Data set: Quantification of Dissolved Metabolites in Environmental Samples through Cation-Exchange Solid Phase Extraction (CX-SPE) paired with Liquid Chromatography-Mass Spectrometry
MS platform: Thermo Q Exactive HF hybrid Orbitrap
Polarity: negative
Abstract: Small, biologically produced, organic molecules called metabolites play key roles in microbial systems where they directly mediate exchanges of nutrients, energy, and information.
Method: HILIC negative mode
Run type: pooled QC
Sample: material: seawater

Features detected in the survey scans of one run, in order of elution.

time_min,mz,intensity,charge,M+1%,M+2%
6.95,189.491,7.3e4,-,-,-
6.95,155.036,5.8e4,-,-,-
6.95,117.045,4.7e4,-,-,-
6.97,167.053,1.8e5,-,-,-
6.97,136.040,1.1e5,-,-,-
6.97,136.991,9.0e4,-,-,-
6.97,139.998,8.9e4,-,-,-
6.97,191.010,5.4e4,-,-,-
6.97,257.240,4.7e4,-,-,-
6.97,393.011,4.4e4,-,-,-
6.97,312.173,4.1e4,-,-,-
6.97,215.010,4.0e4,-,-,-
6.97,139.014,3.9e4,-,-,-
6.98,257.962,4.1e4,-,-,-
6.98,346.873,3.9e4,-,-,-
7.00,297.154,9.7e4,-,-,-
7.00,61.036,6.3e4,-,-,-
7.00,326.189,4.8e4,-,-,-
7.00,127.076,4.3e4,-,-,-
7.01,411.091,3.5e5,1,19,-
7.01,459.067,6.5e4,-,-,-
7.01,304.204,5.8e4,-,-,-
7.01,622.178,4.2e4,-,-,-
7.03,131.036,3.3e5,-,-,-
7.03,122.035,2.5e5,-,-,-
7.03,95.024,2.5e5,-,-,-
7.03,201.001,2.4e5,-,-,-
7.03,66.009,2.2e5,-,-,-
7.03,177.078,2.0e5,-,-,-
7.03,90.009,1.9e5,-,-,-
7.03,108.019,1.9e5,-,-,-
7.03,135.067,1.7e5,-,-,-
7.03,134.072,1.4e5,-,-,-
7.03,202.073,1.4e5,-,-,-
7.03,67.029,1.4e5,-,-,-
7.03,261.977,1.4e5,-,-,-
7.03,216.089,1.1e5,-,-,-
7.03,161.083,1.1e5,-,-,-
7.03,148.062,1.0e5,-,-,-
7.03,422.995,9.6e4,-,-,-
7.03,135.056,9.4e4,-,-,-
7.03,164.082,8.7e4,-,-,-
7.03,451.946,8.1e4,-,-,-
7.03,165.078,7.9e4,-,-,-
7.03,204.089,7.5e4,-,-,-
7.03,142.040,7.3e4,-,-,-
7.03,174.067,5.9e4,-,-,-
7.03,199.271,4.7e4,-,-,-
7.03,200.737,4.6e4,-,-,-
7.03,211.998,4.2e4,-,-,-
7.03,455.056,3.9e4,-,-,-
7.04,79.956,3.3e5,-,-,-
7.04,61.996,3.2e5,-,-,-
7.04,373.968,1.8e5,-,-,-
7.04,156.996,8.4e4,-,-,-
7.04,118.029,7.3e4,-,-,-
7.04,155.988,6.6e4,-,-,-
7.04,167.836,6.1e4,-,-,-
7.04,401.013,5.4e4,-,-,-
7.04,304.193,4.7e4,-,-,-
7.04,343.996,4.5e4,-,-,-
7.04,124.001,4.1e4,-,-,-
7.04,283.629,4.0e4,-,-,-
7.04,283.985,3.8e4,-,-,-
7.04,225.114,3.7e4,-,-,-
7.04,81.952,3.7e4,-,-,-
7.06,130.087,3.6e5,-,-,-
7.06,61.017,1.5e5,-,-,-
7.06,389.047,1.1e5,-,-,-
7.06,125.899,7.4e4,-,-,-
7.06,61.027,6.7e4,-,-,-
7.06,189.002,6.4e4,-,-,-
7.06,63.991,5.0e4,-,-,-
7.06,169.834,4.8e4,-,-,-
7.06,211.277,4.2e4,-,-,-
7.06,61.009,3.9e4,-,-,-
7.07,119.034,1.1e5,-,-,-
7.09,61.001,3.1e5,-,-,-
7.09,166.015,6.6e4,-,-,-
7.09,181.992,3.7e4,-,-,-
7.11,122.035,2.1e5,-,-,-
7.11,116.024,1.2e5,-,-,-
7.11,122.072,6.4e4,-,-,-
7.11,191.057,5.4e4,-,-,-
7.12,114.935,3.0e5,-,-,-
7.14,348.870,4.2e4,-,-,-
7.15,202.991,3.0e5,-,-,-
7.17,168.058,1.6e5,-,-,-
7.17,258.045,6.3e4,-,-,-
7.17,189.982,4.3e4,-,-,-
7.17,100.960,4.1e4,-,-,-
7.18,114.935,3.3e5,-,-,-
7.20,202.029,6.8e4,-,-,-
7.22,182.994,2.6e5,-,-,-
7.22,122.035,1.3e5,-,-,-
7.22,146.965,1.1e5,-,-,-
7.22,203.493,7.8e4,-,-,-
7.23,328.046,2.9e5,1,13,-
7.23,184.109,8.6e4,-,-,-
7.23,125.899,8.0e4,-,-,-
7.25,115.014,1.1e5,-,-,-
7.26,183.495,4.5e4,-,-,-
7.28,240.871,4.1e4,-,-,-
7.29,114.935,3.1e5,-,-,-
7.29,116.034,2.0e5,-,-,-
7.29,161.045,1.6e5,-,-,-
7.31,111.019,1.9e5,-,-,-
7.31,107.060,5.8e4,-,-,-
7.32,215.129,9.3e4,-,-,-
7.36,177.078,2.0e5,-,-,-
7.36,90.009,1.9e5,-,-,-
7.36,146.072,1.5e5,-,-,-
7.36,93.008,1.5e5,-,-,-
7.36,227.093,1.1e5,-,-,-
7.36,146.035,1.0e5,-,-,-
7.36,74.024,9.7e4,-,-,-
7.36,69.008,9.2e4,-,-,-
7.36,158.072,9.0e4,-,-,-
7.36,160.051,9.0e4,-,-,-
7.36,210.078,8.3e4,-,-,-
7.36,158.047,8.2e4,-,-,-
7.36,98.035,6.3e4,-,-,-
7.36,179.057,6.1e4,-,-,-
7.36,123.019,6.0e4,-,-,-
7.36,146.055,5.3e4,-,-,-
7.36,211.074,4.9e4,-,-,-
7.36,162.030,4.8e4,-,-,-
7.36,115.029,4.8e4,-,-,-
7.36,227.105,4.7e4,-,-,-
7.36,84.045,4.6e4,-,-,-
7.36,199.062,4.5e4,-,-,-
7.36,159.030,4.4e4,-,-,-
7.36,94.040,4.1e4,-,-,-
7.36,234.042,4.1e4,-,-,-
7.36,176.057,4.1e4,-,-,-
7.36,241.085,4.0e4,-,-,-
7.36,193.073,3.9e4,-,-,-
7.36,176.046,3.9e4,-,-,-
7.36,240.089,3.8e4,-,-,-
7.36,217.073,3.7e4,-,-,-
7.37,212.018,5.0e4,-,-,-
7.37,239.093,4.1e4,-,-,-
7.37,313.932,4.0e4,-,-,-
7.37,394.155,3.8e4,-,-,-
7.37,203.057,3.8e4,-,-,-
7.39,148.043,6.5e4,-,-,-
7.40,197.999,1.6e5,2,20,-
7.40,355.099,1.4e5,-,-,-
7.40,88.039,4.1e4,-,-,-
7.42,149.986,4.5e4,-,-,-
7.43,164.046,6.8e4,-,-,-
7.43,242.013,6.4e4,-,-,-
7.43,243.100,5.1e4,-,-,-
7.43,151.051,4.0e4,-,-,-
7.45,147.067,2.5e5,-,-,-
7.45,61.997,2.3e5,-,-,-
7.45,151.062,5.7e4,-,-,-
7.45,61.036,4.5e4,-,-,-
7.45,188.057,4.2e4,-,-,-
7.46,110.035,3.3e5,-,-,-
7.46,122.035,3.1e5,-,-,-
7.46,66.009,2.8e5,-,-,-
7.46,186.078,2.6e5,-,-,-
7.46,107.024,2.4e5,-,-,-
7.46,138.067,2.2e5,-,-,-
7.46,175.062,2.0e5,-,-,-
7.46,108.019,2.0e5,-,-,-
7.46,149.046,1.7e5,-,-,-
7.46,162.067,1.7e5,-,-,-
7.46,135.067,1.7e5,-,-,-
7.46,144.056,1.6e5,-,-,-
7.46,134.072,1.6e5,-,-,-
7.46,198.079,1.4e5,-,-,-
7.46,202.073,1.3e5,-,-,-
7.46,200.094,8.9e4,-,-,-
7.46,225.090,8.5e4,-,-,-
7.46,152.046,8.5e4,-,-,-
7.46,139.051,8.0e4,-,-,-
7.46,140.046,8.0e4,-,-,-
7.46,107.037,7.7e4,-,-,-
7.46,84.019,7.5e4,-,-,-
7.46,104.024,7.5e4,-,-,-
7.46,133.059,7.1e4,-,-,-
7.46,150.030,7.1e4,-,-,-
7.46,76.987,6.9e4,-,-,-
7.46,148.062,6.5e4,-,-,-
7.46,137.046,6.4e4,-,-,-
7.46,120.020,6.3e4,-,-,-
7.46,94.040,6.2e4,-,-,-
7.46,79.029,5.7e4,-,-,-
7.46,142.041,5.7e4,-,-,-
7.46,138.030,5.2e4,-,-,-
7.46,176.083,4.5e4,-,-,-
7.46,199.074,4.4e4,-,-,-
7.46,95.060,4.3e4,-,-,-
7.46,177.041,4.1e4,-,-,-
7.46,68.024,4.0e4,-,-,-
7.46,201.089,4.0e4,-,-,-
7.46,273.077,3.8e4,-,-,-
7.48,130.087,2.3e5,-,-,-
7.50,211.007,4.3e4,-,-,-
7.51,112.022,6.7e4,-,-,-
7.51,226.010,4.2e4,-,-,-
7.53,114.935,3.0e5,-,-,-
7.53,131.084,1.0e5,-,-,-
7.53,419.187,4.9e4,-,-,-
7.53,215.021,4.2e4,-,-,-
7.54,61.017,1.1e5,-,-,-
7.54,195.495,5.1e4,-,-,-
7.54,94.997,4.6e4,-,-,-
7.56,61.002,1.9e5,-,-,-
7.57,114.935,3.0e5,-,-,-
7.59,170.101,4.2e4,-,-,-
7.59,255.026,4.1e4,-,-,-
7.59,257.090,4.0e4,-,-,-
7.60,114.019,3.2e5,-,-,-
7.60,79.956,3.1e5,-,-,-
7.60,194.994,2.3e5,-,-,-
7.60,203.489,1.2e5,2,17,-
7.60,125.899,1.1e5,-,-,-
7.60,149.060,8.0e4,-,-,-
7.60,348.870,6.0e4,-,-,-
7.60,178.997,5.7e4,-,-,-
7.60,106.980,4.5e4,-,-,-
7.60,302.001,4.3e4,-,-,-
7.60,165.030,3.8e4,-,-,-
7.60,228.034,3.7e4,-,-,-
7.62,167.053,1.8e5,-,-,-
7.62,94.004,5.0e4,-,-,-
7.64,61.996,2.4e5,-,-,-
7.64,110.035,2.1e5,-,-,-
7.64,66.009,1.7e5,-,-,-
7.64,135.030,6.0e4,-,-,-
7.64,310.131,5.8e4,-,-,-
7.65,193.050,2.0e5,-,-,-
7.65,61.027,6.0e4,-,-,-
7.65,190.002,4.6e4,-,-,-
7.67,144.066,8.7e4,-,-,-
7.67,61.009,3.7e4,-,-,-
7.68,172.007,2.5e5,-,-,-
7.68,228.070,4.5e4,-,-,-
7.70,167.053,1.6e5,-,-,-
7.70,199.098,6.8e4,-,-,-
7.70,237.090,4.8e4,-,-,-
7.70,156.056,3.9e4,-,-,-
7.71,116.071,4.3e4,-,-,-
7.71,61.010,3.7e4,-,-,-
7.73,136.051,1.8e5,-,-,-
7.73,174.067,4.5e4,-,-,-
7.73,269.104,3.9e4,-,-,-
7.73,115.029,3.7e4,-,-,-
7.73,242.105,3.7e4,-,-,-
7.76,61.017,1.4e5,-,-,-
7.76,292.105,1.1e5,-,-,-
7.76,144.030,5.3e4,-,-,-
7.78,93.034,2.9e5,1,9,-
7.78,114.935,2.9e5,-,-,-
7.78,152.002,6.4e4,-,-,-
7.78,191.997,4.2e4,-,-,-
7.78,126.019,3.8e4,-,-,-
7.81,130.050,5.3e4,-,-,-
7.81,61.005,4.0e4,-,-,-
7.81,212.130,4.0e4,-,-,-
7.82,61.996,2.2e5,-,-,-
7.82,257.940,5.6e4,-,-,-
7.84,123.970,2.1e5,-,-,-
7.84,167.053,1.5e5,-,-,-
7.84,95.975,1.3e5,-,-,-
7.86,152.986,3.0e5,-,-,-
7.86,79.956,2.8e5,-,-,-
7.86,214.082,1.1e5,-,-,-
7.86,108.995,4.1e4,-,-,-
7.87,203.083,2.2e5,-,-,-
7.87,94.029,1.2e5,-,-,-
7.87,162.078,6.9e4,-,-,-
7.87,93.972,6.6e4,-,-,-
7.89,95.984,4.7e4,-,-,-
7.93,194.973,7.5e4,-,-,-
7.93,194.013,6.4e4,-,-,-
7.93,94.963,4.6e4,-,-,-
7.93,158.126,3.7e4,-,-,-
7.95,146.045,2.6e5,-,-,-
7.95,384.081,5.2e4,-,-,-
7.96,184.002,9.0e4,-,-,-
7.96,227.444,4.0e4,-,-,-
7.98,132.030,4.4e4,-,-,-
7.98,84.019,3.9e4,-,-,-
7.98,69.008,3.8e4,-,-,-
8.00,100.985,3.4e5,-,-,-
8.00,114.935,2.4e5,-,-,-
8.01,61.001,3.6e5,-,-,-
8.01,61.998,5.1e4,-,-,-
8.03,122.035,8.1e4,-,-,-
8.05,167.053,1.5e5,-,-,-
8.05,135.030,7.8e4,-,-,-
8.05,94.997,4.6e4,-,-,-
8.05,265.149,4.4e4,-,-,-
8.05,337.332,3.8e4,-,-,-
8.06,61.027,5.0e4,-,-,-
8.08,212.018,4.1e4,-,-,-
8.09,79.956,2.6e5,-,-,-
8.09,267.074,2.3e5,1,9,-
8.09,200.986,1.4e5,-,-,-
8.09,94.962,4.4e4,-,-,-
8.11,122.035,1.1e5,-,-,-
8.14,137.986,3.4e5,-,-,-
8.14,167.053,1.5e5,-,-,-
8.14,292.892,4.5e4,-,-,-
8.16,346.873,5.8e4,-,-,-
8.17,102.019,4.4e4,-,-,-
8.17,61.010,3.9e4,-,-,-
8.19,61.001,2.8e5,-,-,-
8.19,233.925,5.4e4,-,-,-
8.19,166.093,4.5e4,-,-,-
8.20,167.053,1.6e5,-,-,-
8.22,98.955,4.8e4,-,-,-
8.25,122.035,9.5e4,-,-,-
8.25,156.944,8.2e4,-,-,-
8.25,141.961,7.0e4,-,-,-
8.25,256.029,5.1e4,-,-,-
8.27,109.991,8.7e4,-,-,-
8.28,123.901,2.1e5,-,-,-
8.28,310.903,5.0e4,-,-,-
8.31,116.928,2.1e5,-,-,-
8.31,132.867,1.1e5,-,-,-
8.31,134.864,6.6e4,-,-,-
8.33,122.035,8.8e4,-,-,-
8.33,234.922,4.2e4,-,-,-
8.33,107.037,3.7e4,-,-,-
8.34,148.113,4.1e4,-,-,-
8.36,208.935,3.4e5,-,-,-
8.36,114.935,2.0e5,-,-,-
8.36,209.934,4.0e4,-,-,-
8.38,232.925,3.3e5,-,-,-
8.38,61.001,2.2e5,-,-,-
8.38,272.019,1.8e5,-,-,-
8.38,210.932,1.5e5,-,-,-
8.38,194.906,1.4e5,-,-,-
8.38,202.991,1.4e5,-,-,-
8.38,162.078,6.7e4,-,-,-
8.38,313.932,5.4e4,-,-,-
8.38,212.019,4.6e4,-,-,-
8.38,233.155,4.4e4,-,-,-
8.38,100.052,4.2e4,-,-,-
8.38,212.877,4.1e4,-,-,-
8.38,158.072,3.8e4,-,-,-
8.38,82.960,3.7e4,-,-,-
8.39,201.113,1.5e5,-,-,-
8.41,94.997,4.3e4,-,-,-
8.44,114.935,2.1e5,-,-,-
8.44,174.954,1.9e5,-,-,-
8.44,122.035,1.3e5,-,-,-
8.44,288.910,6.9e4,-,-,-
8.44,138.038,5.4e4,-,-,-
8.44,173.035,4.0e4,-,-,-
8.45,286.913,1.5e5,-,-,-
8.45,155.946,1.2e5,-,-,-
8.45,195.906,4.3e4,-,-,-
8.45,118.050,4.2e4,-,-,-
8.45,136.936,4.1e4,-,-,-
8.47,173.957,2.8e5,1,19,-
8.47,256.060,1.2e5,-,-,-
8.47,258.057,5.3e4,-,-,-
8.47,152.035,4.3e4,-,-,-
8.47,377.984,4.1e4,-,-,-
8.50,114.935,2.2e5,-,-,-
8.50,122.035,1.6e5,-,-,-
8.50,198.079,1.2e5,-,-,-
8.50,134.072,7.6e4,-,-,-
8.50,89.013,6.2e4,-,-,-
8.50,239.106,4.7e4,-,-,-
8.50,174.067,4.5e4,-,-,-
8.50,191.094,4.0e4,-,-,-
8.50,84.044,3.8e4,-,-,-
8.50,242.105,3.7e4,-,-,-
8.50,148.062,3.7e4,-,-,-
8.52,138.019,1.2e5,-,-,-
8.52,189.983,8.2e4,-,-,-
8.52,207.050,4.8e4,-,-,-
8.53,131.036,2.5e5,-,-,-
8.53,173.083,1.3e5,-,-,-
8.53,146.082,1.1e5,-,-,-
8.53,102.055,1.1e5,-,-,-
8.53,156.056,5.6e4,-,-,-
8.53,228.089,4.8e4,-,-,-
8.53,227.443,4.4e4,-,-,-
8.53,150.030,4.2e4,-,-,-
8.53,204.089,4.0e4,-,-,-
8.55,300.010,2.2e5,1,12,98
8.55,224.763,1.5e5,-,-,-
8.55,190.002,1.1e5,-,-,-
8.55,178.815,8.7e4,-,-,-
8.55,94.996,5.3e4,-,-,-
8.55,212.132,5.1e4,-,-,-
8.55,176.817,5.1e4,-,-,-
8.56,242.079,2.3e5,-,-,-
8.56,222.765,1.6e5,-,-,-
8.56,163.896,1.4e5,-,-,-
8.56,124.001,4.2e4,-,-,-
8.58,256.087,3.0e5,-,-,-
